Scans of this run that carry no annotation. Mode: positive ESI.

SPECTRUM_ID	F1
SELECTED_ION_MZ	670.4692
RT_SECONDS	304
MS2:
Mz 105.0691 Int 7
Mz 337.2716 Int 12
Mz 339.2864 Int 4
Mz 353.2745 Int 5
Mz 355.2841 Int 6
Mz 385.2990 Int 7
Mz 475.3844 Int 11
Mz 505.3541 Int 7
Mz 599.4996 Int 12
Mz 617.5127 Int 85
Mz 625.4053 Int 29
Mz 635.5229 Int 25
Mz 653.4832 Int 6
Mz 670.4660 Int 100
//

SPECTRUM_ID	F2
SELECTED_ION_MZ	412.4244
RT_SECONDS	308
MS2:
Mz 59.0623 Int 100
Mz 87.0464 Int 7
Mz 100.1122 Int 9
Mz 117.0911 Int 7
Mz 175.1300 Int 8
Mz 217.0179 Int 8
Mz 218.0206 Int 10
Mz 232.9838 Int 12
Mz 233.1744 Int 7
Mz 250.9980 Int 5
Mz 293.0006 Int 22
Mz 337.2201 Int 4
Mz 352.0410 Int 16
Mz 354.3777 Int 6
Mz 359.2562 Int 4
Mz 367.2655 Int 5
Mz 377.2107 Int 9
Mz 382.2449 Int 9
Mz 395.2610 Int 56
Mz 395.3215 Int 7
Mz 395.3726 Int 7
Mz 395.3932 Int 10
Mz 412.4278 Int 83
//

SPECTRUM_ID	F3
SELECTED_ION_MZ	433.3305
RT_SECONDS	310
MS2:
Mz 57.0726 Int 6
Mz 71.0871 Int 50
Mz 85.1012 Int 33
Mz 85.1129 Int 25
Mz 116.9657 Int 4
Mz 119.0838 Int 21
Mz 120.1002 Int 13
Mz 127.1520 Int 26
Mz 149.0232 Int 100
Mz 195.0364 Int 56
Mz 239.0848 Int 53
Mz 275.1541 Int 19
Mz 275.1693 Int 32
Mz 289.1728 Int 63
Mz 319.2928 Int 34
Mz 416.2068 Int 70
Mz 416.2402 Int 39
//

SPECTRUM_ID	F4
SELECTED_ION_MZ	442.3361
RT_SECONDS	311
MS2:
Mz 57.0385 Int 5
Mz 117.0944 Int 9
Mz 233.1796 Int 11
Mz 251.1910 Int 7
Mz 384.3264 Int 11
Mz 425.3131 Int 57
Mz 442.3380 Int 100
//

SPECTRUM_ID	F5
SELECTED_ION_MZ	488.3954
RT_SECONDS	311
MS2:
Mz 127.1085 Int 17
Mz 159.0236 Int 4
Mz 195.0365 Int 5
Mz 228.9949 Int 10
Mz 327.2526 Int 100
Mz 361.0919 Int 9
Mz 391.3444 Int 6
Mz 417.1586 Int 48
Mz 418.1515 Int 10
Mz 418.1677 Int 78
Mz 471.3206 Int 11
Mz 488.3957 Int 61
//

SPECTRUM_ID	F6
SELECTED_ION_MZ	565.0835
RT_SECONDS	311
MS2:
Mz 195.0349 Int 30
Mz 329.0096 Int 17
Mz 353.0514 Int 5
Mz 371.0547 Int 100
Mz 565.0784 Int 6
//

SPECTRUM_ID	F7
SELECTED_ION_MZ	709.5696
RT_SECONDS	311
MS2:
Mz 59.0616 Int 12
Mz 253.0948 Int 12
Mz 514.4547 Int 18
Mz 514.4772 Int 6
Mz 526.4525 Int 5
Mz 638.4305 Int 2
Mz 650.4506 Int 6
Mz 650.4722 Int 6
Mz 668.2257 Int 17
Mz 709.5767 Int 100
//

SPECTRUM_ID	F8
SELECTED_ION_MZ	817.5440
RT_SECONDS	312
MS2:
Mz 163.1125 Int 5
Mz 219.1743 Int 13
Mz 470.2303 Int 4
Mz 475.2579 Int 4
Mz 503.2898 Int 4
Mz 526.2829 Int 3
Mz 576.2719 Int 15
Mz 632.3311 Int 23
Mz 688.3956 Int 56
Mz 697.5298 Int 3
Mz 713.4983 Int 7
Mz 744.4578 Int 13
Mz 757.5450 Int 6
Mz 800.5182 Int 8
Mz 800.6310 Int 3
Mz 817.5551 Int 100
//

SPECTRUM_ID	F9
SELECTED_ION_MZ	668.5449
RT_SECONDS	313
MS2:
Mz 265.2611 Int 5
Mz 279.2242 Int 5
Mz 297.2388 Int 5
Mz 337.2705 Int 8
Mz 339.2870 Int 14
Mz 341.2983 Int 5
Mz 353.2606 Int 5
Mz 355.2784 Int 12
Mz 363.1667 Int 23
Mz 419.2307 Int 9
Mz 419.2546 Int 4
Mz 475.3783 Int 6
Mz 493.3837 Int 28
Mz 503.4007 Int 5
Mz 509.3708 Int 6
Mz 533.4070 Int 8
Mz 533.4221 Int 24
Mz 615.4922 Int 71
Mz 623.3289 Int 8
Mz 633.5046 Int 83
Mz 651.3784 Int 100
Mz 651.5093 Int 14
Mz 668.5467 Int 59
//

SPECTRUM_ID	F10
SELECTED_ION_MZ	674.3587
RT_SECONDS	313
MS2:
Mz 184.0710 Int 38
Mz 480.4001 Int 100
Mz 657.4704 Int 51
Mz 674.3634 Int 62
//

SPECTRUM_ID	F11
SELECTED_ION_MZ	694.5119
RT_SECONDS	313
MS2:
Mz 184.0766 Int 2
Mz 252.2423 Int 3
Mz 276.2180 Int 1
Mz 346.0156 Int 1
Mz 448.7926 Int 1
Mz 474.4705 Int 11
Mz 492.4798 Int 8
Mz 579.5229 Int 6
Mz 579.5426 Int 12
Mz 654.4126 Int 5
Mz 664.9739 Int 11
Mz 664.9966 Int 2
Mz 675.5496 Int 1
Mz 694.5175 Int 100
//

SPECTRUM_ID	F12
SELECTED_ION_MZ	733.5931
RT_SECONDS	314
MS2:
Mz 184.0732 Int 28
Mz 675.5396 Int 100
Mz 733.5934 Int 18
//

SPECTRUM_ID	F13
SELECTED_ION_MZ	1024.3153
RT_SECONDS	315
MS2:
Mz 184.0740 Int 13
Mz 264.2690 Int 4
Mz 514.4751 Int 4
Mz 515.4655 Int 6
Mz 638.4269 Int 5
Mz 638.4782 Int 13
Mz 639.4296 Int 8
Mz 639.4612 Int 13
Mz 675.5388 Int 73
Mz 675.5749 Int 5
Mz 676.5382 Int 25
Mz 676.5776 Int 16
Mz 697.5274 Int 100
Mz 698.5194 Int 44
//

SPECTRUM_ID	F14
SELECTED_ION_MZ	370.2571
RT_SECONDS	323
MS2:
Mz 55.0583 Int 2
Mz 97.1028 Int 1
Mz 118.9187 Int 7
Mz 136.9270 Int 3
Mz 162.9514 Int 13
Mz 180.9577 Int 6
Mz 240.0324 Int 2
Mz 262.2462 Int 6
Mz 262.2568 Int 11
Mz 325.3209 Int 4
Mz 340.7215 Int 4
Mz 353.3382 Int 4
Mz 361.2519 Int 16
Mz 370.2573 Int 100
//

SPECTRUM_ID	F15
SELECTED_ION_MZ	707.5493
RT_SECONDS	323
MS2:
Mz 59.0635 Int 10
Mz 184.0770 Int 6
Mz 450.9707 Int 14
Mz 512.4718 Int 20
Mz 513.4632 Int 18
Mz 518.4811 Int 31
Mz 524.4880 Int 20
Mz 524.5078 Int 26
Mz 648.4893 Int 100
//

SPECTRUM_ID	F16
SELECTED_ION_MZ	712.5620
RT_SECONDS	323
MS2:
Mz 184.0722 Int 41
Mz 518.4896 Int 9
Mz 540.4744 Int 33
Mz 664.4490 Int 10
Mz 664.4786 Int 38
Mz 683.0164 Int 10
Mz 701.5629 Int 100
//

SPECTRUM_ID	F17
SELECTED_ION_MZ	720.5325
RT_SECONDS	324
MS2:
Mz 184.0728 Int 10
Mz 185.0791 Int 1
Mz 280.2589 Int 2
Mz 461.7896 Int 3
Mz 500.4818 Int 7
Mz 518.4773 Int 3
Mz 518.4977 Int 4
Mz 621.3412 Int 19
Mz 680.4140 Int 2
Mz 680.4362 Int 1
Mz 690.9882 Int 6
Mz 691.0228 Int 2
Mz 691.4912 Int 1
Mz 703.4201 Int 2
Mz 720.5350 Int 100
//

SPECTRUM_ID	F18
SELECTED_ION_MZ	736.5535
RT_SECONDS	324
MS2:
Mz 184.0727 Int 21
Mz 678.5070 Int 100
//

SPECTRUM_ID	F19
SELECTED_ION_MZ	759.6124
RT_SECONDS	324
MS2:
Mz 184.0730 Int 32
Mz 701.5594 Int 100
//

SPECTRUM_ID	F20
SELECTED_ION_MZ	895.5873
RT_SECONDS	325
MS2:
Mz 184.0735 Int 18
Mz 701.5583 Int 100
Mz 895.5888 Int 15
//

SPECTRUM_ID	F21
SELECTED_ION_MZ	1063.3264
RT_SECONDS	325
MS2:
Mz 184.0745 Int 38
Mz 664.4424 Int 12
Mz 664.4678 Int 5
Mz 664.4988 Int 7
Mz 665.4715 Int 5
Mz 701.5180 Int 15
Mz 701.5560 Int 95
Mz 701.5920 Int 7
Mz 702.5370 Int 7
Mz 702.5559 Int 41
Mz 702.5904 Int 7
Mz 723.5361 Int 92
Mz 724.5363 Int 56
Mz 724.5588 Int 27
Mz 725.5829 Int 8
Mz 1063.3125 Int 100
//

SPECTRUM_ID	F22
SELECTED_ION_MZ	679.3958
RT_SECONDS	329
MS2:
Mz 59.0627 Int 26
Mz 184.0732 Int 100
Mz 185.0758 Int 21
Mz 186.0781 Int 4
Mz 621.3452 Int 16
//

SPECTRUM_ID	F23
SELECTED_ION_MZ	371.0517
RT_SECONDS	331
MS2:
Mz 59.0638 Int 14
Mz 93.8921 Int 4
Mz 116.9664 Int 42
Mz 159.0187 Int 14
Mz 162.9456 Int 6
Mz 184.8533 Int 11
Mz 195.0340 Int 76
Mz 268.2635 Int 14
Mz 268.9573 Int 18
Mz 310.9826 Int 27
Mz 311.0099 Int 8
Mz 329.0090 Int 50
Mz 353.0399 Int 4
Mz 371.0536 Int 100
//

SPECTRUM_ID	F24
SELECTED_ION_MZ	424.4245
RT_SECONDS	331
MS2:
Mz 59.0626 Int 89
Mz 89.0637 Int 4
Mz 115.0766 Int 4
Mz 133.0893 Int 10
Mz 149.0250 Int 19
Mz 162.9469 Int 19
Mz 191.1734 Int 9
Mz 230.2519 Int 8
Mz 239.1492 Int 42
Mz 250.2563 Int 5
Mz 294.1839 Int 12
Mz 303.1447 Int 12
Mz 355.2453 Int 14
Mz 355.2763 Int 6
Mz 364.2596 Int 100
Mz 364.7585 Int 16
Mz 373.2658 Int 7
Mz 379.2076 Int 10
Mz 407.2557 Int 14
Mz 407.3526 Int 17
Mz 407.3859 Int 5
Mz 418.1987 Int 33
Mz 424.4257 Int 62
//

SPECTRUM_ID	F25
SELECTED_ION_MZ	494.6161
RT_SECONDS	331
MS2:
Mz 431.3791 Int 78
Mz 431.4158 Int 58
Mz 453.3343 Int 100
//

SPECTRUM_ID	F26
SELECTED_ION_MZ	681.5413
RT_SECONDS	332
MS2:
Mz 59.0632 Int 15
Mz 184.0753 Int 8
Mz 185.0738 Int 5
Mz 195.0299 Int 4
Mz 195.0449 Int 2
Mz 219.1731 Int 32
Mz 621.3005 Int 9
Mz 664.4372 Int 4
Mz 664.4594 Int 13
Mz 664.4800 Int 7
Mz 664.5722 Int 2
Mz 679.1923 Int 4
Mz 681.5422 Int 100
//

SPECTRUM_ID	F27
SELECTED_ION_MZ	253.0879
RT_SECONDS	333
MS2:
Mz 59.0632 Int 40
Mz 116.9683 Int 60
Mz 134.9793 Int 6
Mz 195.0361 Int 100
Mz 253.0916 Int 12
//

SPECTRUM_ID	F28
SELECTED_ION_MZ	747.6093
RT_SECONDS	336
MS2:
Mz 184.0735 Int 37
Mz 689.5587 Int 100
Mz 747.6032 Int 46
//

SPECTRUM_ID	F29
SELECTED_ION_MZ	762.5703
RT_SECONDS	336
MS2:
Mz 184.0729 Int 25
Mz 310.3032 Int 6
Mz 311.3213 Int 5
Mz 621.4875 Int 12
Mz 704.5221 Int 100
Mz 745.4943 Int 6
Mz 745.5588 Int 16
//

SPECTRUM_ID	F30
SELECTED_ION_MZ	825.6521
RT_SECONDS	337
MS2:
Mz 59.0627 Int 2
Mz 184.0750 Int 15
Mz 185.0818 Int 1
Mz 470.2232 Int 1
Mz 510.3783 Int 3
Mz 642.5957 Int 1
Mz 728.5574 Int 3
Mz 765.4659 Int 3
Mz 766.5088 Int 3
Mz 767.5041 Int 10
Mz 767.5396 Int 14
Mz 780.5311 Int 3
Mz 780.5579 Int 2
Mz 787.4905 Int 6
Mz 790.6382 Int 2
Mz 808.6329 Int 5
Mz 825.6500 Int 100
//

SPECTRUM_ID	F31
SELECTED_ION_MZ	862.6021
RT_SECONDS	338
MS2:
Mz 184.0748 Int 11
Mz 802.5052 Int 4
Mz 804.5518 Int 100
Mz 862.6005 Int 18
//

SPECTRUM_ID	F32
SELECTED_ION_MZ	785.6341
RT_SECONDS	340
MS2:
Mz 184.0727 Int 58
Mz 219.1744 Int 9
Mz 310.3032 Int 6
Mz 468.3796 Int 8
Mz 469.3549 Int 14
Mz 470.3562 Int 21
Mz 493.3467 Int 14
Mz 494.3583 Int 21
Mz 575.5122 Int 10
Mz 576.5018 Int 16
Mz 725.5517 Int 5
Mz 727.5726 Int 100
Mz 732.5522 Int 6
Mz 732.5923 Int 20
Mz 750.5750 Int 12
Mz 750.6028 Int 16
Mz 754.5211 Int 7
Mz 767.5612 Int 11
Mz 768.5497 Int 5
Mz 780.5512 Int 7
//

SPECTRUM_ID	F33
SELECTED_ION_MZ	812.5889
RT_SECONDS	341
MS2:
Mz 184.0734 Int 13
Mz 754.5347 Int 100
Mz 812.5969 Int 36
//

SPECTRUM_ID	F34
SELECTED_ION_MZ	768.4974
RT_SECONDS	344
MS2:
Mz 162.9556 Int 1
Mz 184.0733 Int 11
Mz 185.0818 Int 1
Mz 569.4670 Int 1
Mz 585.4332 Int 1
Mz 605.4765 Int 1
Mz 709.4182 Int 19
Mz 733.5193 Int 1
Mz 751.5771 Int 1
Mz 752.5273 Int 1
Mz 766.0881 Int 2
Mz 768.4958 Int 100
//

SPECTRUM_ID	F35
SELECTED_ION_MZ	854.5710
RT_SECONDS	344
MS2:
Mz 184.0736 Int 14
Mz 577.5186 Int 27
Mz 837.5497 Int 3
Mz 854.5681 Int 100
//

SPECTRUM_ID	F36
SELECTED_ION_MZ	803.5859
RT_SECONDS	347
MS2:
Mz 219.1748 Int 100
Mz 220.1779 Int 76
Mz 221.1807 Int 17
Mz 786.5309 Int 28
//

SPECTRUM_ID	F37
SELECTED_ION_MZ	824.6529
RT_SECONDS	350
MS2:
Mz 184.0741 Int 29
Mz 227.1281 Int 13
Mz 489.3572 Int 8
Mz 507.3696 Int 41
Mz 509.3829 Int 59
Mz 533.3864 Int 7
Mz 601.5186 Int 48
Mz 726.5636 Int 4
Mz 766.5409 Int 5
Mz 771.6137 Int 100
Mz 789.6232 Int 91
Mz 807.6294 Int 8
Mz 824.6525 Int 93
//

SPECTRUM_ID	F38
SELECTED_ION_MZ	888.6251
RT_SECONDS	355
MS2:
Mz 184.0744 Int 11
Mz 628.5378 Int 16
Mz 830.5687 Int 100
Mz 888.6240 Int 19
//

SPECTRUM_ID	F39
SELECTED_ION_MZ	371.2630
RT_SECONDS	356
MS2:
Mz 101.0621 Int 2
Mz 118.9287 Int 8
Mz 136.9302 Int 4
Mz 162.9468 Int 42
Mz 180.9548 Int 2
Mz 184.0808 Int 22
Mz 222.0123 Int 11
Mz 239.1519 Int 14
Mz 240.0334 Int 8
Mz 264.2687 Int 27
Mz 268.2640 Int 34
Mz 354.3470 Int 10
Mz 362.2589 Int 34
Mz 371.2654 Int 100
//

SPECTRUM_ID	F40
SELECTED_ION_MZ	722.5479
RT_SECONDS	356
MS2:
Mz 184.0767 Int 4
Mz 264.2729 Int 1
Mz 280.2599 Int 3
Mz 346.0165 Int 1
Mz 462.7939 Int 1
Mz 462.8095 Int 1
Mz 502.5040 Int 6
Mz 520.4903 Int 1
Mz 520.5136 Int 6
Mz 521.5244 Int 1
Mz 638.4324 Int 3
Mz 682.4553 Int 3
Mz 687.4651 Int 4
Mz 693.0103 Int 11
Mz 703.5755 Int 2
Mz 703.5927 Int 3
Mz 722.5489 Int 100
//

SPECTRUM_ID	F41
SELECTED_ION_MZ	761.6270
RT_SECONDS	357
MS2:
Mz 184.0732 Int 25
Mz 703.5731 Int 100
Mz 761.6230 Int 11
//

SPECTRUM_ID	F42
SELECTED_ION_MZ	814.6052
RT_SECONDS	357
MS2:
Mz 184.0731 Int 14
Mz 756.5535 Int 100
Mz 814.6014 Int 16
//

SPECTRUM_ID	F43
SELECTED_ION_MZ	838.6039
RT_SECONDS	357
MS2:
Mz 184.0733 Int 11
Mz 780.5538 Int 100
Mz 838.6053 Int 15
//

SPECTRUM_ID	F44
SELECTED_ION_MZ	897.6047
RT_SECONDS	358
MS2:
Mz 184.0732 Int 18
Mz 703.5742 Int 100
Mz 897.6033 Int 18
//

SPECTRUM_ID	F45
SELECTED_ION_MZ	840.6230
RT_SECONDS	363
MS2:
Mz 184.0735 Int 12
Mz 782.5690 Int 100
Mz 840.6191 Int 18
//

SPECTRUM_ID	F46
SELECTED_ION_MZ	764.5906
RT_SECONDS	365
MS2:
Mz 184.0733 Int 29
Mz 623.5012 Int 42
Mz 706.5371 Int 100
//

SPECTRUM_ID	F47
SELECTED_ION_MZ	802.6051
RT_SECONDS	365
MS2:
Mz 184.0729 Int 19
Mz 219.1734 Int 8
Mz 619.4703 Int 9
Mz 743.4593 Int 11
Mz 744.5529 Int 100
//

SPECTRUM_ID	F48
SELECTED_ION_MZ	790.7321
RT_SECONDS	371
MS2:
Mz 184.0750 Int 17
Mz 369.3531 Int 8
Mz 732.5553 Int 100
//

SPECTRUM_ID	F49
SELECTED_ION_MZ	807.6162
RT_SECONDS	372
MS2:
Mz 125.0002 Int 9
Mz 184.0730 Int 100
Mz 185.0759 Int 39
Mz 804.9795 Int 18
//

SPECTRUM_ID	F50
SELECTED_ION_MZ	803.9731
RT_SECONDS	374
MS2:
Mz 184.0738 Int 60
Mz 185.0768 Int 5
Mz 782.5704 Int 95
Mz 783.5729 Int 100
Mz 784.5727 Int 22
//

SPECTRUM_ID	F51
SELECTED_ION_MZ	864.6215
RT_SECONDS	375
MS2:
Mz 184.0732 Int 10
Mz 806.5696 Int 100
Mz 864.6221 Int 14
//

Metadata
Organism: Homo sapiens
Sample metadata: method: positive mode; treatment: before aromatase inhibitor therapy; clinical group: stopped therapy within 6 months due to arthralgia; material: serum; time: baseline
Dataset: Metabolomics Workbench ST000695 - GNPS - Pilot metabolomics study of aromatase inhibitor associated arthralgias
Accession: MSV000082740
